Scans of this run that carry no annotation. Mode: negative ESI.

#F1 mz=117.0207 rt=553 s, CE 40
99.9258 = 100%
117.0204 = 8%

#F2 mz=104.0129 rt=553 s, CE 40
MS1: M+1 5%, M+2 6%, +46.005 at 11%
53.8165 = 5%
64.1040 = 5%
67.3244 = 5%
104.0129 = 100%

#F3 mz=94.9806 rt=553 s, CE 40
76.9700 = 96%
94.9806 = 100%

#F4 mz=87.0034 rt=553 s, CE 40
61.7592 = 5%
67.7797 = 5%
71.2472 = 4%
87.0034 = 100%

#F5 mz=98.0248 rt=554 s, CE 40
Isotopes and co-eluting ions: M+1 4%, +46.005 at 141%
65.6612 = 7%
78.1545 = 7%
86.1714 = 7%
98.0247 = 100%

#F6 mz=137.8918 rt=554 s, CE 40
87.7018 = 6%
108.0221 = 26%
137.8919 = 100%

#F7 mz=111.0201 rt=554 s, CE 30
110.9759 = 21%
110.9999 = 23%
111.0102 = 33%
111.0203 = 100%

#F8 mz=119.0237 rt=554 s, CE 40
60.9754 = 7%
66.0098 = 53%
76.9700 = 96%
92.0129 = 16%
93.0207 = 11%
94.9809 = 21%
99.9260 = 10%
101.0068 = 12%
101.9237 = 100%

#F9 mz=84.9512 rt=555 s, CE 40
84.9512 = 45%
84.9907 = 100%
85.0044 = 61%
85.0294 = 19%

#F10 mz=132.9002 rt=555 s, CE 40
71.0140 = 5%
115.9212 = 7%
132.9003 = 100%

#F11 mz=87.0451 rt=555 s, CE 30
81.7750 = 26%
87.0454 = 100%

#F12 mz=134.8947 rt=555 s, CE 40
66.0098 = 5%
92.0266 = 1%
93.0208 = 2%
93.0346 = 2%
99.9259 = 4%
108.0317 = 3%
120.0216 = 2%
134.8948 = 100%

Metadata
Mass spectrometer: Thermo Orbitrap Exploris 120
Run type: pooled QC
Run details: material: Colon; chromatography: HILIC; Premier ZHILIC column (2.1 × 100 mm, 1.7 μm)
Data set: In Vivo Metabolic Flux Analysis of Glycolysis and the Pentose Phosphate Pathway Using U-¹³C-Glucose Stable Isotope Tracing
